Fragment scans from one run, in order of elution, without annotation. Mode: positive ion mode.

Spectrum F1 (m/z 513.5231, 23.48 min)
108.0527 (39)
118.0505 (37)
197.7754 (42)
249.2370 (38)
256.2629 (543)
257.2664 (999)
258.2698 (515)
276.1729 (48)
276.7539 (39)
281.9476 (43)
293.0220 (42)
316.7775 (37)
328.3596 (47)
342.1599 (46)
365.2838 (42)
366.8761 (39)
389.7247 (40)
498.2257 (39)

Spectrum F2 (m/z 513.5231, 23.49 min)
256.2983 (551)
257.2861 (999)
258.2673 (545)

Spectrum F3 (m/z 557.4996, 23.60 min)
133.0857 (114)
151.8501 (23)
177.1116 (28)
189.0310 (70)
201.1117 (43)
227.0463 (85)
241.0676 (29)
245.0947 (48)
257.0570 (59)
283.1090 (117)
297.1242 (48)
313.1195 (999)
314.1224 (137)
324.1882 (38)
327.1390 (40)
418.9437 (21)
433.6968 (21)
501.1438 (35)

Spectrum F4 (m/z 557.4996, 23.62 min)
278.1599 (169)
302.3047 (216)
313.1080 (627)
314.1151 (123)
417.2545 (76)
428.7549 (115)
430.3882 (79)
437.0792 (108)
497.3291 (104)
499.3670 (72)
501.2121 (340)
502.3074 (66)
506.5276 (69)
539.4415 (259)
540.4683 (337)
541.4489 (59)
548.8657 (999)
549.5192 (468)

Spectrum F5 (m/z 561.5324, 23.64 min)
271.3040 (115)
281.3380 (102)
289.2578 (238)
305.3063 (69)
306.3294 (999)
427.1509 (52)
433.7124 (124)
434.4635 (192)
461.3777 (88)
473.5515 (68)
476.3230 (54)
487.5244 (60)
501.3917 (178)
503.5010 (241)
517.6043 (70)
525.6678 (69)
543.4271 (403)
544.4591 (320)

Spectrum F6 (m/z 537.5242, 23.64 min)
184.0732 (106)
256.2629 (110)
281.0499 (82)
281.2369 (75)
281.7372 (95)
282.0506 (120)
282.1633 (161)
282.7242 (999)
291.7283 (49)
299.0594 (56)
300.0611 (79)
304.9019 (104)
322.9149 (73)
360.8377 (53)
410.3520 (825)
416.0380 (100)
419.8518 (384)
478.8642 (380)

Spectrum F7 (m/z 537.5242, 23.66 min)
256.2161 (165)
264.2810 (35)
269.2388 (30)
280.2928 (172)
281.2466 (306)
282.2589 (475)
409.2133 (306)
410.2033 (999)
410.9425 (55)
477.3932 (100)
478.4216 (34)
479.4626 (111)
501.5424 (34)
504.1934 (54)
505.3371 (48)
519.4899 (210)
520.2825 (211)
521.1988 (73)

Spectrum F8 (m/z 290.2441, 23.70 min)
120.9582 (116)
134.9409 (114)
145.0448 (52)
149.0969 (119)
150.1618 (56)
163.0370 (130)
173.1286 (65)
175.0852 (74)
177.1201 (136)
178.1298 (71)
189.1434 (58)
190.1053 (53)
191.1111 (141)
192.1664 (84)
205.2034 (66)
271.2093 (657)
272.1961 (999)
273.0847 (198)

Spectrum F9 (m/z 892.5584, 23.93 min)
256.2631 (151)
393.0856 (24)
525.1788 (114)
581.2421 (999)
637.3043 (727)

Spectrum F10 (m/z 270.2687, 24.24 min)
96.0985 (28)
111.0229 (36)
144.0366 (25)
153.1110 (41)
164.9157 (27)
169.9972 (30)
171.1494 (25)
193.1185 (40)
200.1640 (25)
210.1464 (53)
211.2035 (43)
214.2135 (64)
233.2694 (41)
234.2684 (82)
235.2097 (350)
239.7983 (26)
252.1839 (324)
253.1995 (999)

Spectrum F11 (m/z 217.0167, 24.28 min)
95.0820 (53)
110.9764 (243)
115.0702 (77)
119.0691 (174)
121.0036 (47)
129.0450 (100)
133.0990 (160)
135.0853 (75)
147.1545 (204)
149.1899 (49)
155.0329 (761)
157.0583 (924)
161.2045 (224)
173.0359 (999)
175.1240 (170)
175.9914 (213)
189.1765 (95)
199.0879 (990)

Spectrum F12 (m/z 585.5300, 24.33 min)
220.0919 (99)
283.3326 (63)
304.2389 (322)
341.2211 (97)
395.2588 (132)
486.1472 (108)
504.3440 (63)
525.7739 (150)
526.4431 (281)
527.3636 (182)
529.3703 (82)
537.8671 (67)
549.4611 (73)
550.6497 (79)
555.6906 (61)
567.4271 (464)
568.4111 (629)
585.5214 (999)

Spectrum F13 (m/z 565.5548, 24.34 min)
265.2478 (22)
266.2349 (36)
282.2794 (554)
283.2568 (999)
284.2525 (569)

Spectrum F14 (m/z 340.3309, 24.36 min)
95.0483 (76)
172.0302 (81)
186.1164 (126)
214.0910 (77)
228.0743 (96)
256.0482 (138)
267.0612 (346)
270.2367 (59)
280.3134 (110)
284.2085 (73)
285.2513 (60)
291.2981 (93)
296.3011 (83)
298.2981 (182)
305.2821 (67)
312.3320 (810)
322.2756 (999)
323.3058 (214)

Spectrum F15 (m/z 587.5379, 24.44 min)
271.2456 (76)
282.2200 (406)
289.2948 (125)
306.2065 (999)
370.1539 (85)
455.3564 (34)
488.4316 (51)
489.4023 (60)
513.3834 (52)
527.3388 (104)
528.4358 (42)
529.3970 (53)
531.3500 (36)
543.5092 (59)
545.3923 (34)
552.2704 (65)
569.3578 (476)
570.3822 (182)

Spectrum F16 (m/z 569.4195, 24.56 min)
283.2933 (38)
284.3008 (34)
285.3391 (61)
286.2955 (37)
287.2763 (48)
288.2811 (999)
395.4839 (26)
423.3262 (28)
439.3366 (30)
481.4852 (26)
497.5089 (52)
509.4242 (64)
511.4543 (26)
533.3134 (41)
540.7549 (31)
551.3534 (234)
552.3116 (43)
569.4218 (436)

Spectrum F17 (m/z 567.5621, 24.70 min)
267.3354 (146)
282.2479 (132)
283.2960 (658)
284.2622 (947)
285.3551 (923)
286.1470 (219)
379.7131 (160)
395.2692 (152)
451.4075 (140)
477.5109 (134)
493.5159 (120)
495.4437 (769)
507.4791 (758)
509.4480 (185)
529.4736 (159)
535.4333 (144)
549.5381 (999)
550.5381 (171)

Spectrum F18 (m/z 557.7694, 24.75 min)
276.0954 (122)
411.4797 (118)
417.1138 (438)
418.2025 (178)
425.4016 (160)
469.4387 (101)
483.4296 (174)
497.4500 (212)
498.3615 (136)
499.3603 (185)
512.5372 (97)
515.3692 (176)
521.5833 (119)
522.5292 (268)
523.6863 (156)
539.4119 (776)
540.4943 (999)
541.5727 (189)

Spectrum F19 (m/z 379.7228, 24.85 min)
151.1145 (69)
171.1837 (63)
237.2958 (70)
238.9601 (147)
263.2333 (78)
280.3401 (94)
317.3480 (69)
320.3370 (881)
323.3006 (72)
325.3759 (101)
333.3235 (106)
337.3044 (65)
338.3645 (56)
344.3050 (592)
352.4301 (89)
361.3189 (999)
362.4090 (677)
363.4450 (331)

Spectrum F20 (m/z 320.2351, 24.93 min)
110.0165 (79)
180.1166 (196)
196.1569 (87)
208.2490 (76)
210.1748 (66)
215.2065 (76)
222.2468 (99)
223.2117 (110)
236.2941 (129)
244.9363 (79)
248.1171 (68)
250.2608 (79)
260.2127 (150)
264.3287 (111)
276.1838 (126)
284.8472 (218)
302.2916 (999)
303.2344 (959)

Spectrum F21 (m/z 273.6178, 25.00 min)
135.0397 (213)
137.1104 (171)
161.0938 (326)
163.1021 (222)
188.1067 (163)
191.0870 (179)
196.0873 (197)
203.2484 (678)
213.0674 (407)
215.0640 (255)
227.2302 (407)
230.1195 (190)
237.0494 (398)
238.0829 (170)
246.1630 (167)
255.1165 (999)
256.0708 (510)
257.1203 (431)

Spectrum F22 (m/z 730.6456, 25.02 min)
106.9260 (55)
110.9876 (71)
127.8439 (49)
184.0731 (999)
226.2188 (66)
339.2884 (208)
451.6750 (64)
452.3607 (85)
467.9470 (57)
533.6603 (56)

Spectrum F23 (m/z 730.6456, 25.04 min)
184.0384 (418)
339.3643 (222)
343.2828 (122)
364.4213 (160)
392.3318 (622)
449.3357 (650)
578.3285 (134)
589.6118 (131)
629.5182 (125)
632.7257 (212)
656.5380 (165)
670.7197 (276)
671.6287 (353)
675.4103 (191)
695.6788 (192)
698.7345 (139)
712.6254 (812)
713.6332 (999)

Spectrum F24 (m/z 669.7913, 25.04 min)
181.0260 (257)
189.0309 (42)
227.0466 (38)
245.0934 (89)
283.1092 (130)
297.1252 (27)
313.1198 (374)
327.1347 (21)
339.1717 (27)
353.1879 (29)
369.1823 (999)
370.1843 (49)
383.1971 (30)
501.1429 (46)
557.2052 (497)
558.2108 (42)
613.2676 (734)
614.2741 (65)

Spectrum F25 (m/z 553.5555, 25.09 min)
266.2275 (34)
270.2850 (288)
271.2840 (527)
272.3010 (264)
282.2780 (473)
283.2808 (999)
284.2724 (506)
535.4363 (55)

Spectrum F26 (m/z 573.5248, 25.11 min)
292.2559 (38)
293.2059 (32)
304.3230 (160)
433.9473 (999)
441.3245 (30)
475.4446 (44)
485.5399 (31)
499.4640 (33)
513.4777 (68)
514.4644 (50)
515.4269 (25)
530.5488 (29)
537.3893 (38)
538.5923 (36)
555.5977 (282)
556.5350 (256)
557.6572 (35)
573.5195 (507)

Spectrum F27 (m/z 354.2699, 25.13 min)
103.0078 (795)
109.1428 (141)
123.1173 (83)
137.0338 (76)
151.1696 (155)
152.1363 (105)
175.0822 (333)
194.1508 (79)
234.2957 (80)
266.9692 (263)
294.2847 (119)
295.3553 (93)
318.3554 (189)
319.3015 (211)
326.3585 (999)
335.2654 (81)
336.3406 (918)
337.2504 (590)

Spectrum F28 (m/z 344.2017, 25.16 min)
177.1054 (133)
203.8625 (190)
218.1932 (445)
260.2022 (116)
263.2424 (532)
280.2892 (999)
283.3014 (422)
284.9207 (131)
286.2477 (110)
288.3525 (130)
298.2726 (141)
300.2145 (120)
302.1814 (134)
309.2480 (134)
316.2982 (152)
326.3224 (913)
327.3524 (717)
342.3805 (145)

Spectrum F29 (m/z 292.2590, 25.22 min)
95.0075 (80)
109.0650 (97)
123.1287 (127)
145.0917 (91)
151.1666 (99)
152.1761 (92)
166.1464 (86)
194.2505 (116)
222.2102 (99)
232.1928 (77)
234.1730 (114)
235.2617 (79)
247.1862 (80)
250.2650 (121)
257.1223 (140)
273.3358 (230)
274.1721 (999)
275.1727 (822)

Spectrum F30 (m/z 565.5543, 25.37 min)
248.2198 (24)
265.2367 (22)
266.2634 (36)
282.3016 (535)
283.2897 (999)
284.2785 (561)

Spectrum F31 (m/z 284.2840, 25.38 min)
114.0554 (23)
128.0215 (24)
136.0396 (21)
150.0714 (29)
151.1711 (21)
152.1277 (23)
164.1222 (29)
171.1264 (24)
178.2079 (32)
185.1387 (27)
199.1631 (32)
213.1545 (31)
227.2221 (28)
247.2726 (38)
248.2407 (592)
249.2245 (181)
266.2434 (999)
267.2384 (312)

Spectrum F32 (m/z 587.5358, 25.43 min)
177.8628 (138)
203.8410 (143)
242.0437 (163)
271.9424 (155)
347.4226 (173)
360.3281 (158)
370.1746 (171)
400.4226 (146)
455.7845 (183)
529.4533 (132)
531.2620 (999)
532.2656 (238)
567.2062 (144)

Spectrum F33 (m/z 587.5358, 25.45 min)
282.2505 (116)
306.2899 (303)
370.2460 (64)
445.7270 (100)
446.7475 (202)
447.4175 (69)
452.3341 (80)
499.5216 (67)
513.4162 (48)
527.4059 (88)
529.3906 (56)
530.4774 (59)
531.3586 (438)
532.4208 (96)
551.5337 (45)
569.4953 (280)
570.5044 (211)
587.5334 (999)

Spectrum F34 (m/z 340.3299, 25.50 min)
186.0042 (120)
199.9906 (100)
242.1385 (79)
256.1550 (68)
266.2801 (102)
269.1382 (148)
270.1756 (74)
280.2552 (97)
282.2664 (78)
284.2070 (103)
287.3015 (55)
298.2522 (127)
309.3021 (121)
310.3404 (70)
312.2579 (209)
322.3037 (999)
323.3131 (240)
325.0432 (89)

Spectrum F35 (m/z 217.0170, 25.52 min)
95.0728 (39)
119.1577 (32)
130.0405 (39)
133.0447 (307)
135.0645 (72)
140.1150 (32)
143.0559 (50)
145.1236 (26)
147.1441 (147)
155.0627 (800)
157.1504 (416)
159.1667 (25)
161.1247 (162)
173.1378 (819)
174.9519 (219)
189.2408 (127)
199.0446 (999)
200.1482 (90)

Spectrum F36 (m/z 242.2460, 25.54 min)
109.0478 (40)
114.0779 (36)
116.1263 (57)
124.0698 (42)
128.0971 (56)
130.1044 (41)
140.1679 (42)
143.0717 (37)
182.0309 (71)
184.1310 (79)
199.1831 (44)
200.1489 (40)
205.1257 (130)
206.1121 (446)
207.1529 (116)
224.2215 (999)
225.2363 (543)
226.0091 (47)

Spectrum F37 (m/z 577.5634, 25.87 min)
247.3076 (37)
265.2198 (78)
270.3070 (47)
282.3344 (160)
291.2840 (45)
296.2677 (999)
297.0584 (39)
308.3009 (384)
435.8305 (32)
437.4305 (32)
442.2437 (94)
463.4730 (30)
503.5569 (44)
516.6875 (32)
517.5362 (141)
542.5380 (35)
559.4772 (294)
560.3998 (134)

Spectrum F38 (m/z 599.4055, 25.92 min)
92.0789 (29)
96.8903 (37)
133.0844 (27)
219.1741 (950)
220.1775 (999)
221.1807 (403)
319.2420 (47)
320.8752 (32)
408.4002 (29)
459.6916 (34)
485.8875 (28)
581.4783 (30)

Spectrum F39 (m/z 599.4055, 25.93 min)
203.1869 (22)
219.1361 (905)
220.1086 (999)
221.1124 (430)
318.3403 (32)
319.2877 (31)
523.2875 (21)
525.4976 (48)
526.3869 (73)
555.6872 (23)
580.8477 (24)
581.7004 (119)
582.5131 (261)
591.1476 (39)

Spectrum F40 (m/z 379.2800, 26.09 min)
171.1473 (65)
197.1613 (47)
211.1082 (43)
223.1907 (52)
263.2964 (51)
291.2755 (62)
295.1212 (54)
307.3775 (61)
319.3329 (115)
320.3250 (216)
321.3003 (92)
323.1734 (89)
336.4062 (58)
337.4162 (78)
343.3340 (99)
351.3704 (79)
361.2886 (999)
362.3568 (137)

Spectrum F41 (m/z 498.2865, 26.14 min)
216.9568 (999)
228.1931 (40)
242.1897 (42)
304.3224 (33)
326.3699 (33)
366.1667 (40)
429.4299 (34)
438.3019 (73)
440.4386 (41)
441.3479 (41)
442.4322 (69)
453.2899 (58)
463.4247 (31)
479.7701 (89)
480.4510 (254)
481.3926 (134)
482.2961 (32)
489.1982 (80)

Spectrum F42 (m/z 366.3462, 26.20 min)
123.1321 (70)
184.1614 (39)
212.1267 (87)
226.2314 (70)
268.2932 (103)
278.3383 (41)
282.3256 (107)
293.2822 (49)
296.3271 (130)
306.3458 (69)
307.3568 (43)
308.2726 (150)
309.1591 (63)
310.3851 (109)
311.3149 (76)
331.3226 (110)
348.3695 (999)
349.3132 (492)

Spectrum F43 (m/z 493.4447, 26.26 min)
375.3999 (28)
381.3250 (21)
393.3138 (20)
405.4692 (44)
421.4902 (183)
433.3877 (104)
434.4407 (27)
435.4695 (999)
447.5456 (51)
475.4731 (541)
476.5147 (55)

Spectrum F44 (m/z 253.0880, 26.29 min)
123.1526 (134)
136.9854 (69)
138.1487 (78)
150.9984 (65)
155.0935 (51)
169.0548 (72)
178.2138 (77)
179.0365 (52)
192.9632 (402)
194.9917 (584)
196.1166 (148)
197.1012 (64)
207.1454 (102)
210.9641 (606)
217.2224 (165)
218.2730 (105)
235.1352 (999)
236.2145 (263)

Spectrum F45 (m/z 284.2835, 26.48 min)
142.0919 (21)
150.1136 (27)
152.0946 (20)
157.0984 (23)
164.1405 (27)
185.1956 (24)
192.1505 (21)
199.1846 (27)
213.1943 (30)
227.2078 (28)
247.2532 (28)
248.2578 (566)
249.2560 (125)
266.2758 (999)
267.2433 (237)

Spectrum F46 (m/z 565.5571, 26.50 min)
270.2864 (382)
279.3472 (35)
282.2901 (380)
283.3008 (538)
284.2952 (216)
296.3008 (999)
505.5335 (29)
547.5355 (58)
548.5264 (41)

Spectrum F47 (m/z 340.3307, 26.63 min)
74.0417 (46)
111.1068 (52)
185.9040 (41)
191.0538 (35)
200.0899 (33)
265.2108 (36)
266.3221 (123)
269.2103 (34)
270.2584 (101)
280.2465 (198)
284.2495 (159)
298.3036 (247)
305.3241 (39)
307.3183 (37)
322.2793 (999)
323.3427 (343)
325.0707 (207)
327.0789 (33)

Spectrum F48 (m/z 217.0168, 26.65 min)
110.9762 (71)
114.0824 (71)
118.9729 (95)
128.9607 (150)
135.1628 (52)
143.0260 (85)
147.1402 (94)
154.9628 (712)
156.0479 (62)
157.0140 (999)
157.9960 (191)
161.1152 (193)
173.0441 (649)
175.0552 (263)
175.9413 (323)
189.1190 (62)
199.0177 (778)
200.1716 (40)

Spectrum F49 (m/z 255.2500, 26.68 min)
109.0593 (21)
123.0378 (34)
128.0307 (51)
135.1787 (25)
137.1173 (31)
142.0766 (28)
149.1672 (27)
150.1715 (36)
157.0839 (22)
163.1573 (33)
164.1527 (36)
184.1877 (22)
195.1253 (55)
199.2115 (24)
219.2358 (291)
220.2474 (644)
237.2430 (532)
238.2366 (999)

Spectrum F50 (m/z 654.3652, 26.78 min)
316.3797 (31)
317.2968 (35)
569.5411 (31)
592.0649 (26)
593.2184 (22)
594.4212 (50)
595.6791 (22)
596.5290 (84)
598.2969 (30)
636.5921 (156)
637.3821 (999)

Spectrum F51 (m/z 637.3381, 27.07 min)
165.0313 (129)
229.0993 (23)
241.0627 (76)
297.1251 (118)
353.1879 (992)
393.0868 (27)
525.1568 (29)
525.2209 (241)
581.2825 (974)
637.3428 (999)

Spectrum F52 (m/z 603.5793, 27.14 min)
273.3377 (68)
291.3162 (153)
296.2527 (388)
308.2628 (999)
517.7056 (23)
543.6932 (29)
544.6732 (28)
545.4239 (95)
585.4642 (63)
586.5698 (45)

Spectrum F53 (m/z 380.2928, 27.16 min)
212.0690 (62)
268.1030 (999)
320.3402 (24)
324.2119 (773)
327.3499 (23)
345.3103 (133)
352.4369 (27)
362.3159 (711)
363.2928 (243)

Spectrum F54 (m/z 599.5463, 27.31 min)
311.3633 (151)
318.3616 (231)
405.4102 (195)
487.5406 (159)
494.3959 (155)
513.9689 (201)
517.2911 (170)
539.5779 (321)
541.3446 (468)
543.3438 (477)
554.5893 (173)
557.3873 (143)
563.5140 (223)
564.4354 (320)
581.5252 (957)
582.3742 (999)
583.6710 (208)
591.2206 (695)

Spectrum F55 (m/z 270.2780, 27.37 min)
88.0890 (85)
102.0634 (104)
116.1237 (64)
123.9046 (77)
137.1068 (54)
170.1254 (82)
181.0768 (48)
186.2350 (42)
193.2164 (42)
209.2196 (48)
212.1697 (43)
214.0662 (65)
228.2361 (94)
234.2850 (58)
235.2765 (375)
251.3109 (73)
252.1947 (733)
253.2018 (999)

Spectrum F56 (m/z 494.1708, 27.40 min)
255.3041 (50)
321.3610 (41)
338.2662 (51)
339.3133 (240)
340.3386 (96)
405.4326 (50)
408.8402 (70)
431.3857 (84)
434.2249 (69)
436.4116 (108)
439.2863 (35)
448.2642 (49)
449.4542 (65)
451.4226 (43)
458.3821 (70)
475.4122 (852)
476.3908 (999)
477.3733 (205)

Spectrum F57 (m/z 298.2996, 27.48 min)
111.0807 (21)
150.0730 (23)
151.1813 (20)
171.0586 (21)
179.1522 (21)
199.1267 (23)
200.2447 (24)
213.1700 (23)
227.2255 (22)
228.1746 (24)
242.2172 (33)
261.2639 (54)
262.3061 (112)
263.2472 (497)
280.2975 (203)
281.2826 (999)

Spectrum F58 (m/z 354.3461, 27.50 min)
97.1226 (34)
102.9510 (999)
137.0882 (45)
175.0417 (475)
256.3005 (33)
266.1723 (38)
267.0070 (226)
282.2886 (87)
284.9581 (76)
290.2704 (64)
291.3500 (52)
295.2333 (53)
296.1702 (51)
319.3507 (211)
324.3441 (35)
326.3631 (155)
336.3569 (913)
337.2933 (596)

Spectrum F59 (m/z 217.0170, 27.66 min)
111.1479 (47)
115.0633 (52)
129.0759 (41)
135.1129 (39)
145.1867 (50)
155.0657 (773)
155.9265 (62)
157.0176 (999)
158.0171 (78)
161.0870 (233)
170.0673 (48)
172.2073 (47)
173.0883 (837)
175.1036 (252)
175.9643 (599)
189.1857 (57)
199.0865 (950)
200.1231 (66)

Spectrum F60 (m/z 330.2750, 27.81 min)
189.1515 (36)
196.1028 (25)
201.0393 (25)
204.0430 (28)
211.1125 (27)
213.1500 (48)
245.0246 (66)
252.0902 (38)
253.1263 (73)
254.1432 (25)
256.1214 (44)
272.1797 (30)
284.0688 (32)
285.2484 (32)
311.3818 (50)
312.3459 (647)
313.2305 (319)
330.2710 (999)

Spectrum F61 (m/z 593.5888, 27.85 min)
296.2056 (210)
297.2655 (266)
298.2622 (387)
334.0332 (21)
356.0304 (21)
377.6523 (21)
399.8686 (24)
458.7874 (85)
459.4088 (31)
510.3895 (102)
535.5571 (24)
575.6326 (69)
576.5805 (51)
585.1206 (999)
593.5932 (101)

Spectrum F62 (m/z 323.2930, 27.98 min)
95.0851 (243)
97.1008 (182)
109.1009 (440)
113.0595 (584)
123.0803 (205)
123.1166 (463)
127.0751 (213)
137.0960 (219)
137.1324 (439)
141.0907 (187)
151.1480 (372)
155.1064 (301)
165.1635 (219)
169.1220 (183)
183.1376 (185)
277.2887 (340)
305.2831 (453)
323.2917 (999)

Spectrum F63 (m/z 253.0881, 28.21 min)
59.0530 (340)
123.0509 (49)
138.0612 (80)
150.9358 (89)
155.0284 (45)
165.1087 (47)
168.8635 (51)
177.0242 (47)
192.9165 (372)
194.0109 (55)
195.0179 (744)
196.1867 (133)
207.1359 (79)
210.9194 (412)
217.1422 (149)
218.2157 (77)
235.1300 (999)
236.1984 (277)

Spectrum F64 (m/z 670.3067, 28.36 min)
172.1330 (22)
280.3202 (24)
281.3245 (29)
298.3286 (63)
299.3337 (39)
343.2167 (23)
355.3959 (28)
585.3607 (25)
609.2841 (22)
610.4436 (32)
611.5414 (55)
612.5717 (101)
613.4219 (31)
614.4772 (284)
635.5680 (35)
651.7918 (33)
652.6787 (120)
653.4481 (999)

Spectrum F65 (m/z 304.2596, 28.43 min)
123.8621 (83)
139.0683 (103)
163.0990 (75)
189.0751 (111)
192.0545 (80)
194.1366 (100)
205.0109 (66)
219.0962 (77)
227.2344 (132)
232.1284 (72)
234.2626 (87)
245.1087 (93)
246.3060 (174)
247.2523 (129)
262.0813 (210)
269.2266 (341)
286.1552 (705)
287.2180 (999)

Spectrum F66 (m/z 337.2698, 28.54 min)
95.0907 (74)
109.0860 (57)
123.1279 (81)
137.1046 (97)
165.1870 (71)
179.0112 (64)
221.2304 (55)
267.2248 (88)
277.1669 (128)
279.1709 (68)
281.2591 (121)
283.2317 (257)
291.2659 (71)
295.2179 (71)
301.3231 (284)
307.2136 (360)
319.2599 (999)
320.3669 (96)

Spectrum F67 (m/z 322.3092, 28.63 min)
95.0852 (47)
97.1009 (54)
109.1011 (38)
111.1167 (25)
121.1010 (29)
126.0911 (38)
135.1168 (40)
140.1069 (53)
149.1326 (24)
154.1227 (63)
168.1385 (51)
182.1539 (38)
196.1697 (30)
224.2007 (23)
247.2430 (24)
287.2734 (35)
305.2829 (44)
322.3081 (999)

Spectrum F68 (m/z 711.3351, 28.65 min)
101.8704 (59)
116.1401 (79)
125.9689 (66)
152.0148 (57)
159.1480 (56)
208.0109 (60)
344.2359 (66)
369.1820 (999)
404.3263 (74)
432.2373 (75)
447.1689 (282)
468.4326 (66)
484.1878 (63)
563.8373 (67)
599.2460 (81)
616.3311 (64)
623.1101 (62)
653.3162 (78)

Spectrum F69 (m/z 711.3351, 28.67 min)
369.2763 (213)
447.2761 (50)
555.2363 (27)
581.5131 (43)
610.1924 (27)
612.8060 (73)
613.6249 (29)
626.5350 (36)
627.2855 (48)
639.4130 (30)
651.5417 (54)
652.5945 (141)
653.4199 (999)
654.3112 (35)
655.6286 (68)
667.7064 (37)
692.6259 (35)
693.5856 (157)

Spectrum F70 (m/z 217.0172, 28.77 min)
119.1572 (21)
129.0095 (37)
130.0090 (21)
133.1295 (59)
139.1277 (23)
147.1019 (135)
155.0290 (550)
155.9214 (99)
157.1094 (986)
158.1182 (84)
171.1414 (32)
173.1144 (801)
175.0432 (45)
175.9837 (313)
199.1158 (999)
200.0740 (191)
202.0379 (20)

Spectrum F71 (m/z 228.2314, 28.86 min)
88.1036 (596)
102.0873 (613)
114.0736 (110)
128.0659 (534)
130.1190 (184)
137.1075 (114)
153.0739 (128)
156.1972 (167)
168.0882 (203)
168.9521 (90)
170.1404 (223)
172.1924 (135)
185.9327 (294)
187.0298 (205)
192.0758 (435)
193.1595 (326)
210.1662 (999)
211.1742 (797)

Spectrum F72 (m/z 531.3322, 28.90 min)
216.9720 (160)
240.1549 (93)
250.2585 (102)
345.2622 (57)
443.4149 (57)
446.7379 (93)
455.0640 (60)
469.6833 (62)
471.3246 (165)
473.5292 (116)
486.7766 (62)
487.4282 (66)
495.4090 (118)
496.5165 (62)
499.5194 (64)
512.5956 (87)
513.4682 (999)
514.4789 (240)

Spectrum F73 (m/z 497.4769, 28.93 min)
437.2281 (41)
439.4396 (999)
442.3877 (33)
479.3274 (120)
480.4055 (74)

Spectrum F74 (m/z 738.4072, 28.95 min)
184.0289 (21)
213.1444 (53)
457.4504 (28)
530.3485 (29)
532.4094 (34)
548.3089 (999)
549.3616 (240)
679.5239 (25)
720.5801 (107)
723.5871 (20)

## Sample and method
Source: Homo sapiens
Instrument: LTQ Orbitrap Velos
Preparation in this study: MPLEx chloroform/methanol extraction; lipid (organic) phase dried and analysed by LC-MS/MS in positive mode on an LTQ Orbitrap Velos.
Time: 7 hours
Method: lipidomics, positive mode
Treatment: MERS-CoV delta35 mutant infection
Material: Calu-3 2B4 cells
Dataset: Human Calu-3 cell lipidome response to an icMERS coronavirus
